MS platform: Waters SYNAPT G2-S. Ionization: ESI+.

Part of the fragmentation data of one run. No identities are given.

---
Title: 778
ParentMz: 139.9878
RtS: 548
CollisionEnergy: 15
mz_array: [63.2075,72.4608,86.9551,104.2291,131.0648]
intensity_array: [50,53,100,60,50]

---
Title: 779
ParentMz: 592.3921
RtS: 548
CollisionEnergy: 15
mz_array: [156.1319,175.0632,179.0550,184.0755,185.0735,277.1497,278.9714,415.2175,510.2184,530.2150,533.7891,536.1146,547.2687,553.8818]
intensity_array: [52,50,57,68,63,59,84,100,63,52,63,52,52,57]

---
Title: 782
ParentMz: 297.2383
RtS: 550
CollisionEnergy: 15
mz_array: [61.8864,124.8965,135.0462,136.0624,139.9650,170.0151,171.1012,197.9931,229.0959,240.0918,242.1606,246.8767,271.2131,281.1210]
intensity_array: [79,60,71,67,71,79,100,52,60,55,52,52,93,52]

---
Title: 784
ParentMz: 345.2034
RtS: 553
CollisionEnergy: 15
mz_array: [88.0741,106.0866,135.0844,157.0940,179.1437,180.0419,192.0919,226.0651,261.1495,267.1559,283.2604,283.2737,284.2680,286.2737]
intensity_array: [75,100,27,39,36,33,55,28,30,25,54,54,60,23]

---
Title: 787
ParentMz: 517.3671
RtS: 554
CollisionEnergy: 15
mz_array: [122.0838,147.1165,213.1231,279.1095,320.2413,341.0461,358.1057,369.4337,373.8410,406.8116,458.1926,468.7915,488.4811,517.3672]
intensity_array: [1,2,1,1,1,1,1,1,1,1,1,1,1,100]

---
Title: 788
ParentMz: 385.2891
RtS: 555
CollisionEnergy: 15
mz_array: [159.0808,162.0725,205.0507,287.2678,289.6842,291.0652,311.1208,316.1880,323.3113,345.1460,370.9032,381.0086,382.1071,385.2904]
intensity_array: [1,1,2,1,1,1,1,1,1,1,1,1,1,100]

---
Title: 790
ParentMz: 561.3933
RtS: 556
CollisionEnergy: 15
mz_array: [109.0986,154.9837,159.1084,216.0777,219.1709,341.0985,387.8363,389.8904,439.7057,458.2330,482.4380,503.4421,546.0682,561.3925]
intensity_array: [15,15,16,16,18,14,24,16,21,21,16,22,19,100]

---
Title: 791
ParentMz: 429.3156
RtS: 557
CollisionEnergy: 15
mz_array: [153.0093,173.0714,184.8646,184.9606,205.0861,226.1236,255.1101,311.2937,311.3404,341.1222,363.6955,389.2990,392.0512,429.3159]
intensity_array: [4,5,4,5,5,4,4,11,4,4,4,6,4,100]

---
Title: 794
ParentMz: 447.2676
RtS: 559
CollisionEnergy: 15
mz_array: [70.0680,79.9469,185.0944,208.0222,217.0772,222.9298,240.0483,249.9224,261.0590,274.0746,359.9444,388.9051,388.9574,447.2689]
intensity_array: [2,3,2,2,2,3,2,1,2,2,1,2,2,100]

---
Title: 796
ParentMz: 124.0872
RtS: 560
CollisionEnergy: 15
mz_array: [109.0267,109.0740,124.0854]
intensity_array: [48,100,97]

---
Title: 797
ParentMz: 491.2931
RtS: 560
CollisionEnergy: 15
mz_array: [112.0378,137.0891,147.9612,148.9913,181.0786,189.0537,215.0036,231.1003,244.0501,265.0207,331.2344,383.8039,410.1311,491.2961]
intensity_array: [22,39,27,24,22,24,40,23,24,22,26,27,25,100]

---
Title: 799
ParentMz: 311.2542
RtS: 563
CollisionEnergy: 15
mz_array: [90.8992,116.1479,128.8454,137.9802,150.8355,154.0616,218.1403,231.0104,241.0295,255.1521,255.9422,275.1559,306.1677,311.2538]
intensity_array: [11,19,14,11,12,14,13,11,14,13,16,16,12,100]

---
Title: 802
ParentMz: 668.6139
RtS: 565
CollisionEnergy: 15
mz_array: [106.9628,200.8426,283.2603,284.2569,284.2642,311.2907,312.2990,312.3115,313.2988,358.1544,417.6854,606.4277,643.4977,668.6140]
intensity_array: [12,10,100,8,10,68,10,16,8,9,8,10,9,50]

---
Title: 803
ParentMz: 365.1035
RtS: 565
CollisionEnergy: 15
mz_array: [97.0612,156.0958,159.0122,184.2065,185.0379,203.0531,241.1031,243.0935,299.1944,309.1578,319.1302,325.1407,327.0803,365.0999]
intensity_array: [10,8,17,13,19,24,10,10,8,10,10,9,14,100]

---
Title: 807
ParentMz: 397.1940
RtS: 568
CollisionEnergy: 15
mz_array: [67.0050,116.9790,134.1001,169.0339,183.0634,201.0710,219.0620,277.1989,296.2877,296.8044,357.1400,357.1524,381.2054,397.1968]
intensity_array: [14,14,14,15,13,17,16,39,17,14,39,39,13,100]

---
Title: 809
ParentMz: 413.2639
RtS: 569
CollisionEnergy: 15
mz_array: [82.9462,86.0591,154.9685,159.1015,206.9981,215.1205,310.2089,311.1996,319.1194,341.2489,354.2492,373.2733,397.1131,413.2647]
intensity_array: [20,40,33,38,22,29,24,20,23,21,34,34,21,100]

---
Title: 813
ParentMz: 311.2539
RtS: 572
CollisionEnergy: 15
mz_array: [68.0559,88.0731,134.0173,150.1290,189.1276,196.9859,199.1263,245.1199,268.3002,270.2802,295.1437,298.0500,300.2456,311.2578]
intensity_array: [44,60,65,46,81,50,58,54,69,85,56,48,56,100]

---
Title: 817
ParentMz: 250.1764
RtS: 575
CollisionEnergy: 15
mz_array: [56.9266,66.0210,77.8849,107.0157,108.9630,137.9493,144.8498,146.0585,155.8324,165.8705,175.0939,183.8743,229.8276,235.8543]
intensity_array: [76,76,72,100,82,85,83,74,74,96,96,82,76,89]

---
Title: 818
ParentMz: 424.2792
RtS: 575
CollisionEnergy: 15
mz_array: [135.0310,171.1157,207.1750,226.1265,266.1509,277.0740,309.2806,319.1086,334.8209,351.0295,356.2000,357.1387,367.0750,369.1534]
intensity_array: [67,100,75,65,58,69,53,54,77,74,81,68,61,51]

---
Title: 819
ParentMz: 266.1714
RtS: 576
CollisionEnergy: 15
mz_array: [93.0686,110.0984,122.0730,123.0698,152.0538,170.0983,171.0659,177.1492,189.0612,197.0930,199.0904,226.1177,235.0964,253.9292]
intensity_array: [55,55,35,34,46,37,37,54,35,37,43,35,40,100]

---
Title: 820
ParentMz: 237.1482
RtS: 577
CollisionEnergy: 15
mz_array: [67.0539,100.9695,104.0488,108.0829,109.1040,151.9594,152.0630,153.0885,159.1193,168.0862,182.0652,185.0720,197.1053,210.0331]
intensity_array: [62,56,47,60,62,78,100,53,84,80,56,51,64,49]

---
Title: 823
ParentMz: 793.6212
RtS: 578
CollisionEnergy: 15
mz_array: [81.0188,119.1231,135.0121,137.0831,164.1024,178.1198,193.1368,206.1510,220.1666,221.1746,250.1772,251.1847,266.1705,362.3015]
intensity_array: [24,4,5,5,7,5,5,5,13,11,100,8,28,14]

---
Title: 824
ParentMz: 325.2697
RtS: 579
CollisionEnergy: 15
mz_array: [84.9489,141.0700,145.0752,154.9697,186.9216,199.2284,201.0899,203.0186,210.1274,213.0547,236.1248,242.1402,267.8434,325.2674]
intensity_array: [19,24,14,26,24,14,31,14,23,15,35,15,25,100]

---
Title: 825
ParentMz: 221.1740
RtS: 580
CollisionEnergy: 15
mz_array: [68.0497,96.0436,119.0833,130.0718,141.0927,150.0366,152.0303,161.0973,164.0834,166.2076,178.0765,184.0837,191.1310,209.0120]
intensity_array: [49,49,82,51,67,95,97,49,64,100,56,51,56,46]

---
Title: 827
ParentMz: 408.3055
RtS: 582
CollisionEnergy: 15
mz_array: [62.9825,166.0646,186.0144,187.0759,235.1283,250.1806,251.1101,279.9475,295.0844,296.0835,312.2659,314.1404,325.9917,362.7654]
intensity_array: [38,32,44,51,30,100,42,32,37,28,58,36,35,27]

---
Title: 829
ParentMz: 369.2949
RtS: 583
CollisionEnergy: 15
mz_array: [138.0547,147.9678,153.1847,190.8866,199.8749,206.9394,244.9715,258.0937,309.2778,328.9811,334.0262,348.2651,356.7589,369.2915]
intensity_array: [14,14,19,15,18,20,16,14,23,14,23,24,24,100]

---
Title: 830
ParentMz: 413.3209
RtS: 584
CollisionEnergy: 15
mz_array: [147.1154,189.0131,218.9642,225.8875,296.3334,313.1665,313.1757,320.0525,361.2378,373.2415,385.1389,385.3840,413.3152,413.3235]
intensity_array: [19,18,21,21,17,17,21,19,25,22,25,22,100,61]

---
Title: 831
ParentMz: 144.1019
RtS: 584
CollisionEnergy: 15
mz_array: [84.0810,102.0551,103.9515,103.9572,129.0560,137.9315,138.0358,144.0999]
intensity_array: [26,23,27,50,28,15,23,100]

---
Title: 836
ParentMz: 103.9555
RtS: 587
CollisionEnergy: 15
mz_array: [67.2816,83.3411,89.1378,93.4000,98.4273]
intensity_array: [47,74,47,100,91]

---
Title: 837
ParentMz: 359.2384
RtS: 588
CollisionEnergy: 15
mz_array: [79.0531,138.1108,141.8591,176.9852,227.0033,229.0753,238.1094,265.1178,280.2306,317.0954,325.1768,340.3614,350.2322,359.2404]
intensity_array: [6,7,6,12,8,6,6,6,9,12,6,29,7,100]

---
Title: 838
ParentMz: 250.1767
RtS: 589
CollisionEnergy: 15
mz_array: [123.0688,131.0632,136.0998,140.0536,149.0689,159.0878,160.1162,167.1276,196.0612,223.1059,232.0738,234.1018,237.1131,238.0864]
intensity_array: [39,26,26,24,41,65,50,64,100,30,40,33,33,33]

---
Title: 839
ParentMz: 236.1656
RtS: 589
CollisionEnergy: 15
mz_array: [125.1060,136.8948,143.0870,145.0882,163.0526,167.0235,167.0734,179.0902,180.0596,182.0675,195.0000,205.0542,220.1311,223.1261]
intensity_array: [62,54,54,46,56,76,68,44,100,40,46,62,74,62]

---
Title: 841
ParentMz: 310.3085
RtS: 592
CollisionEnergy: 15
mz_array: [71.9127,81.0985,95.9432,121.0961,141.8479,166.9208,180.0539,191.8352,200.0811,225.9089,264.2701,275.2713,297.1536,310.3084]
intensity_array: [81,71,61,75,74,78,100,62,97,70,87,90,91,89]

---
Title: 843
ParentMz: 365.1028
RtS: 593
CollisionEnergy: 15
mz_array: [134.0195,150.0265,179.0763,191.9932,203.0551,227.1215,236.1189,243.0959,243.1308,258.1508,305.0747,305.1357,326.9643,365.1057]
intensity_array: [54,16,33,17,58,22,31,17,18,16,25,15,35,100]

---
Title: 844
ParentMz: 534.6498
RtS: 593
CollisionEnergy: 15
mz_array: [149.0460,150.9421,168.9851,185.8715,241.9927,282.9575,326.9634,409.1737,454.7664,465.1331,477.5538,478.1764,478.9063,490.2795]
intensity_array: [36,46,43,35,37,30,50,43,39,36,100,49,48,37]

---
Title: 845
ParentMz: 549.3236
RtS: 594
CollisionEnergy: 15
mz_array: [158.0791,201.9333,216.8360,218.8332,270.1032,327.0463,328.2531,448.1317,460.7526,461.1957,466.1220,478.3754,506.2508,514.9642]
intensity_array: [44,49,91,49,44,77,100,49,56,56,65,51,65,91]

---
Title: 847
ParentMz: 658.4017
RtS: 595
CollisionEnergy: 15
mz_array: [138.9222,311.0910,423.1027,434.8087,560.9047,572.9893,597.3953,607.5024,614.1868,628.3937,628.4041,641.1761,642.7878,658.4016]
intensity_array: [2,2,2,2,2,2,2,2,2,2,3,2,2,100]

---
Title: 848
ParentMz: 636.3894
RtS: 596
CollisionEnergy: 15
mz_array: [80.0541,194.9511,330.9595,355.3085,440.7661,485.1947,500.2864,502.8149,586.3777,604.7039,606.3949,617.5671,626.7667,636.3889]
intensity_array: [2,1,2,2,1,2,1,1,2,1,1,1,2,100]

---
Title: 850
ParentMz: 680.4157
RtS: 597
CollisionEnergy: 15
mz_array: [122.9210,211.9429,309.2729,309.7927,313.2815,389.2260,423.2008,460.0500,579.3371,585.8944,605.7515,615.7174,657.9719,680.4145]
intensity_array: [57,57,100,52,69,60,47,60,72,59,64,72,86,86]

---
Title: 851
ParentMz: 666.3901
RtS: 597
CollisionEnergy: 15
mz_array: [283.2644,284.2614,284.2666,309.2726,311.2900,311.9843,338.2757,339.0922,394.8210,418.8426,518.1841,527.1546,585.2773,651.3008]
intensity_array: [85,55,54,83,100,40,43,45,51,37,42,38,43,68]

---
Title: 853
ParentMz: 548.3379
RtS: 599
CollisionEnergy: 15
mz_array: [134.9134,171.1059,185.0740,267.1524,301.9450,383.1436,420.1243,460.6864,462.1769,467.3509,492.7213,518.3345,539.1008,548.3340]
intensity_array: [15,16,15,16,21,21,18,18,26,17,16,20,16,100]

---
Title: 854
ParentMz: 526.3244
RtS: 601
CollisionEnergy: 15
mz_array: [124.8755,142.9498,151.0906,164.0267,172.8927,185.9548,233.0051,273.1143,287.1266,297.1378,347.0899,365.1071,482.2610,483.3086]
intensity_array: [33,23,31,23,28,24,37,29,25,27,28,100,35,27]

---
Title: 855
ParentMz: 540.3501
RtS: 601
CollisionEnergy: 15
mz_array: [80.9528,117.0904,179.0668,184.8894,189.0557,200.8588,200.8696,232.8066,249.8878,268.9451,299.0224,313.0768,320.9931,423.2630]
intensity_array: [39,33,53,63,47,42,56,37,61,64,39,47,44,100]

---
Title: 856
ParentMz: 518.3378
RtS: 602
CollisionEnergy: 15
mz_array: [112.8930,151.9731,164.9020,200.1534,212.0351,236.1215,238.1103,265.0991,265.1056,314.9239,394.8706,432.2136,446.3988,472.1169]
intensity_array: [47,53,56,97,65,100,50,60,53,56,53,100,50,71]

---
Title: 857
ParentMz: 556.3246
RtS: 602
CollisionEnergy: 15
mz_array: [99.0450,112.8977,180.8876,185.9548,201.9381,202.8599,216.8287,261.1384,282.8843,369.6620,379.7417,401.2600,429.2986,498.8872]
intensity_array: [59,59,41,72,41,48,64,100,56,54,100,69,59,54]

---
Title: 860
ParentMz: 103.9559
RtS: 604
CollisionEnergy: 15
mz_array: [69.3317]
intensity_array: [100]

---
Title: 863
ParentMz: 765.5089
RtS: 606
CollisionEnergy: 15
mz_array: [311.2950,341.9136,405.1935,407.2011,433.4239,451.8438,586.9514,618.0148,630.3033,636.4615,641.5162,647.7868,666.3068,765.5107]
intensity_array: [56,100,61,54,56,74,63,54,65,48,65,69,56,47]

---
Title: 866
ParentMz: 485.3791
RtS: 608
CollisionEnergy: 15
mz_array: [160.9671,172.1052,216.8331,221.1661,263.9927,311.2903,314.6665,319.8428,335.3320,341.7563,417.2436,476.6546,478.0892,485.3810]
intensity_array: [5,4,9,4,3,3,4,5,4,4,3,4,5,100]

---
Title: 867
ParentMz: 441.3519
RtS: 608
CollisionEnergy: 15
mz_array: [199.0278,247.9045,264.1070,292.1592,305.9919,316.8949,325.2714,363.9777,391.1517,397.3186,399.2253,439.0804,441.3465,441.3564]
intensity_array: [8,8,8,10,16,10,11,7,7,10,11,14,52,100]

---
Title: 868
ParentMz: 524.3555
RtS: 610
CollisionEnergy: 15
mz_array: [85.1021,133.0852,170.9574,202.8949,242.9266,254.9271,272.9889,302.0576,355.1564,365.1043,400.1066,489.4575,492.2757,524.3552]
intensity_array: [6,6,6,5,7,4,6,8,5,6,5,6,17,100]

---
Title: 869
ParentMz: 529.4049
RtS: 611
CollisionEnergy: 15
mz_array: [90.9786,161.0814,175.0330,184.8904,289.1230,325.2069,353.2628,373.1063,390.1367,463.2632,499.3610,509.1058,529.3995,529.4109]
intensity_array: [25,86,49,24,41,36,27,27,44,28,35,55,100,57]

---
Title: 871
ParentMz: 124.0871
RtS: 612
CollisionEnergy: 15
mz_array: [50.9254,62.8895,66.9992,69.9742,71.9793,72.9158,77.9536,77.9715,84.0356,84.9651,86.0238,91.8736,112.1234,119.0398]
intensity_array: [100,67,47,86,56,91,40,56,79,70,44,44,95,77]

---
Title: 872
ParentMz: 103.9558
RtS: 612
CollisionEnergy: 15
mz_array: [75.5271]
intensity_array: [100]

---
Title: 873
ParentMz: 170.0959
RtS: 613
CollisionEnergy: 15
mz_array: [66.0087,91.0535,92.0500,92.1044,133.9880,144.0782,144.0843,151.1710,152.0647,153.0449,153.0716,168.0792,170.0958]
intensity_array: [14,38,44,13,13,46,20,25,36,17,33,42,100]

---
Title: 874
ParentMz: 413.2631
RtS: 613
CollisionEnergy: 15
mz_array: [186.0785,212.0746,267.1171,267.2097,275.7791,315.8065,331.1865,366.4082,370.1580,376.3392,386.2895,394.8453,413.2573]
intensity_array: [34,37,75,71,49,54,83,63,41,54,100,68,100]

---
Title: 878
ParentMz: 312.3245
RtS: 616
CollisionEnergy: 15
mz_array: [126.0211,171.1904,176.0442,176.1426,176.8826,177.0662,186.9091,186.9189,191.0890,230.2572,256.0429,268.1170,271.2150,312.3220]
intensity_array: [28,22,27,31,21,26,18,53,43,29,23,25,32,100]

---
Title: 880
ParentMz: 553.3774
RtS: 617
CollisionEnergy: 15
mz_array: [71.9074,164.9362,185.9534,232.8147,257.0763,270.8768,311.2911,399.2065,467.0797,489.4333,507.4389,510.1732,542.4435,553.3771]
intensity_array: [2,3,2,2,3,2,3,2,2,2,3,3,2,100]

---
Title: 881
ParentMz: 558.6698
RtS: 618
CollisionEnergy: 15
mz_array: [108.9779,139.0442,210.8307,218.8333,255.1486,290.1719,357.0807,357.1395,358.2031,425.2701,492.0454,496.1559,531.9579,537.3887]
intensity_array: [43,93,52,80,75,75,48,43,41,95,100,41,45,64]

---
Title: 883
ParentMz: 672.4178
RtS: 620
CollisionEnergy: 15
mz_array: [104.9683,162.9967,318.0672,439.8565,456.7289,458.2432,461.7719,464.8875,594.3260,622.6945,629.0939,634.2078,642.4142,672.4191]
intensity_array: [2,2,3,3,2,2,2,3,3,2,2,4,4,100]

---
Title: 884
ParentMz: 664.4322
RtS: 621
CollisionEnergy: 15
mz_array: [132.9792,218.2732,240.8189,299.2166,401.7253,493.5901,519.4604,567.3295,614.4133,620.9057,626.7786,647.2252,656.1791,664.4281]
intensity_array: [2,2,4,2,3,3,2,3,2,3,2,2,2,100]

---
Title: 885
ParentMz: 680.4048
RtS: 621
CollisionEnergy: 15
mz_array: [89.0587,124.1208,185.9605,268.9108,332.7392,481.7964,511.4470,515.1118,554.7890,563.0554,578.8975,620.9039,680.3953,680.4066]
intensity_array: [18,10,12,18,9,13,12,9,11,14,14,12,51,100]

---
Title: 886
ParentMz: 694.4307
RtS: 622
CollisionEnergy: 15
mz_array: [237.2475,311.2903,385.9131,511.1616,518.4745,537.6358,550.9922,558.6882,576.3849,614.9437,628.3845,647.5132,657.2712,694.4329]
intensity_array: [62,38,40,78,31,31,30,40,57,30,30,47,36,100]

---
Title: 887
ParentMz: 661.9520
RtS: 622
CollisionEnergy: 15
mz_array: [332.6913,391.0866,406.3423,424.0020,464.4678,476.8638,566.6068,593.5019,595.1999,620.4117,620.9083,628.4000,628.8888,661.9469]
intensity_array: [24,18,15,21,15,25,15,20,29,100,17,18,20,15]

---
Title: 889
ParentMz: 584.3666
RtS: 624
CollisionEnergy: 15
mz_array: [165.9040,333.0345,346.6516,383.1086,401.8839,404.8766,407.8571,431.1468,469.4294,484.1960,494.4360,554.3628,554.8605,584.3655]
intensity_array: [12,16,10,10,19,9,11,10,11,14,10,9,10,100]

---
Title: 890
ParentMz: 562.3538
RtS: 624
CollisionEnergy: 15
mz_array: [212.7517,228.9659,232.8128,260.2567,280.8036,282.2711,425.0068,435.4323,439.0387,482.1583,525.7305,538.4109,552.9505,562.3576]
intensity_array: [5,5,6,5,10,5,5,5,5,6,5,5,8,100]

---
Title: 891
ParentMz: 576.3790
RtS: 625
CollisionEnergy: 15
mz_array: [122.9245,190.9107,242.9655,256.9457,346.3761,357.1508,417.1302,417.9353,485.1439,489.2083,490.3954,514.1591,576.3727,576.3817]
intensity_array: [15,6,6,7,6,10,6,9,6,7,7,7,42,100]

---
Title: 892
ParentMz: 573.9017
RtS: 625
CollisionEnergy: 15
mz_array: [170.1879,173.0813,192.9809,216.8355,280.8454,327.2473,370.8012,403.0623,447.6691,477.8739,508.3479,525.9310,533.8478,540.3396]
intensity_array: [32,59,47,30,38,37,28,29,36,37,34,39,100,45]

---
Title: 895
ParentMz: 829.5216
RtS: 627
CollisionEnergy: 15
mz_array: [245.0598,331.0987,332.0980,349.1094,363.1993,508.1563,521.4138,522.4108,522.4239,575.2982,576.3022,576.3134,734.8106,829.5208]
intensity_array: [1,22,1,2,1,1,5,1,1,10,2,1,1,100]

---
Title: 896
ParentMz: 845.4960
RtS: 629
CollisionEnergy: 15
mz_array: [86.0993,232.8134,335.1182,347.0748,352.8041,472.8515,600.6722,689.5102,712.3883,717.8771,742.0587,777.5634,792.7625,845.4974]
intensity_array: [2,2,3,3,2,2,3,2,3,4,4,3,2,100]

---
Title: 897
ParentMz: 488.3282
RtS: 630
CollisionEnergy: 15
mz_array: [91.0576,137.1598,167.9965,216.8354,218.8289,281.0966,281.2249,382.1099,433.0733,474.2733]
intensity_array: [50,86,61,93,96,68,50,54,57,100]

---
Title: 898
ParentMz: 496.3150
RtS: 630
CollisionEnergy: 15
mz_array: [95.0856,154.9673,158.9645,198.9659,206.0850,244.9230,279.8441,288.8955,302.8137,385.0249,394.8154]
intensity_array: [60,57,86,45,50,50,100,45,79,48,83]

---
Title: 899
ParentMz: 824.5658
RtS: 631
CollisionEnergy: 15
mz_array: [81.0167,85.0315,139.1094,191.1797,237.2205,252.8717,347.9341,391.0929,426.9821,467.3925,509.5661,544.4295,578.5839,737.9355]
intensity_array: [30,100,41,61,72,38,29,41,65,41,30,42,33,30]

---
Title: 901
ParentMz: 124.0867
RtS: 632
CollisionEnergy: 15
mz_array: [63.0530,69.1034,71.0869,74.0489,77.0412,83.9767,84.0591,86.9119,92.1246,94.0267,98.0364,103.9005,119.9108,124.0902]
intensity_array: [37,31,25,29,86,68,60,27,29,34,26,29,26,100]

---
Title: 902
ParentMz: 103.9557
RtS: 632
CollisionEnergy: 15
mz_array: [54.7691,61.3248,61.7316,89.0397]
intensity_array: [79,62,100,92]

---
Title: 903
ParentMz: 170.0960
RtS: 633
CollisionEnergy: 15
mz_array: [65.0380,92.0482,93.0583,128.0518,129.1460,130.0642,133.1578,141.0726,142.0612,151.0539,152.0607,153.0688,170.0921,170.0976]
intensity_array: [34,79,49,59,31,64,48,33,46,51,49,34,49,100]

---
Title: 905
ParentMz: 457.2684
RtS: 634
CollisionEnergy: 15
mz_array: [89.0604,205.0478,206.9732,234.9370,252.8913,286.2758,291.1217,311.2939,327.8144,347.0708,394.0875,419.3709,443.3072,454.3140]
intensity_array: [28,30,63,48,41,100,54,67,28,54,33,31,61,28]

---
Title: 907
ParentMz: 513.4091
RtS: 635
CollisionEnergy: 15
mz_array: [104.9149,121.1014,158.0074,199.0530,208.0759,297.9857,300.8015,409.1534,420.6934,443.2213,468.3188,473.8002,485.9049,513.4092]
intensity_array: [2,2,3,4,3,2,2,2,2,3,3,2,2,100]

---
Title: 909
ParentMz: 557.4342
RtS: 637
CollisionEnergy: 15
mz_array: [157.0374,237.0069,258.1954,284.8281,359.1048,422.0959,425.3434,445.1822,509.2599,515.7885,525.8257,541.3167,557.4286,557.4396]
intensity_array: [24,12,15,37,12,14,10,11,11,12,14,11,39,100]

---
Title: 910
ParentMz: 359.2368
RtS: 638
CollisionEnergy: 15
mz_array: [90.9769,145.0644,149.9825,161.0993,169.9956,186.0917,186.9155,188.9124,206.9802,226.0224,243.1540,290.1308,342.1168,359.2386]
intensity_array: [10,9,6,10,9,7,13,9,6,6,6,6,6,100]

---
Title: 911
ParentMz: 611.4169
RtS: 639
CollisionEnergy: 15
mz_array: [214.0039,223.9444,233.0577,266.9988,281.0508,328.9731,346.8601,355.0709,356.0654,357.0731,441.2542,444.1765,544.1270,611.4164]
intensity_array: [14,15,15,25,18,26,19,28,15,42,18,16,21,100]

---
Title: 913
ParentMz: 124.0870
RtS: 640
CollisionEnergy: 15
mz_array: [56.0164,56.9272,58.0004,66.0877,74.9107,79.9134,84.0829,89.8944,107.0581,108.1488,110.9131,117.1209,121.0092,124.0846]
intensity_array: [22,23,66,39,18,32,41,31,19,22,19,18,28,100]

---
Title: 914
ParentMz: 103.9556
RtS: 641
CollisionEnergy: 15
mz_array: [58.4857,61.7011,88.5383]
intensity_array: [100,31,29]

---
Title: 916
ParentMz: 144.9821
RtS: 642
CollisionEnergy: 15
mz_array: [53.0014,84.0107,103.9774,105.0596,105.9531,108.0553,117.0573,118.0675,133.0708]
intensity_array: [41,44,64,53,78,100,53,42,50]

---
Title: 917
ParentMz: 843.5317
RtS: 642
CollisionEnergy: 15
mz_array: [331.0966,332.1041,355.1657,397.2284,490.8313,535.4299,573.2949,589.3175,680.7812,758.8613,803.2570,816.0899,822.2851,843.5308]
intensity_array: [27,9,7,5,5,10,5,12,5,5,5,6,6,100]

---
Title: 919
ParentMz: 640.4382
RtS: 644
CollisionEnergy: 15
mz_array: [86.9545,131.1219,168.1387,268.7907,294.1726,305.2831,352.7547,367.7784,481.0575,574.0943,588.6111,605.7562,626.3125,640.4407]
intensity_array: [6,6,5,8,5,5,5,5,5,5,4,4,4,100]

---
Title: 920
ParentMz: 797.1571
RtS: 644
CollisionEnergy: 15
mz_array: [343.9791,404.0111,432.7372,496.9951,528.7247,561.5389,639.6265,664.4489,674.5115,749.5663,756.3287,759.5930,792.0795,797.1599]
intensity_array: [43,59,46,44,46,49,49,77,48,45,100,45,49,45]

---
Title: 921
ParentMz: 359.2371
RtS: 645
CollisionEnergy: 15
mz_array: [146.0965,164.9351,194.0799,248.1365,250.9111,263.1287,264.1352,279.0594,305.1563,323.1149,326.9643,353.2914,359.2378]
intensity_array: [14,12,16,16,41,25,21,46,12,17,16,20,100]

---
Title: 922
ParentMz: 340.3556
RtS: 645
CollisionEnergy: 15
mz_array: [80.9424,131.0682,134.0701,177.0773,231.2469,279.1105,291.8195,296.1926,305.2923,340.3507]
intensity_array: [45,91,77,43,38,41,34,64,48,100]

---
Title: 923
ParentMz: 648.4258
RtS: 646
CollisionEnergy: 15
mz_array: [135.0040,139.9149,175.0362,216.8312,287.0121,342.6664,471.7401,547.9424,560.1599,566.8434,576.9185,583.3265,614.2076,648.4169]
intensity_array: [38,34,78,37,33,28,66,84,28,34,48,33,38,100]

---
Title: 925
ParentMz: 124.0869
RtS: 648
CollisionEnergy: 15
mz_array: [50.0321,56.0129,67.0532,69.0453,74.9585,75.0574,79.9802,80.9626,83.9307,84.9420,87.9829,90.8741,99.9819]
intensity_array: [60,43,88,56,69,40,43,46,47,100,68,46,49]

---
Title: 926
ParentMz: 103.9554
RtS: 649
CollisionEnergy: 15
mz_array: [60.7687,94.8219]
intensity_array: [56,100]
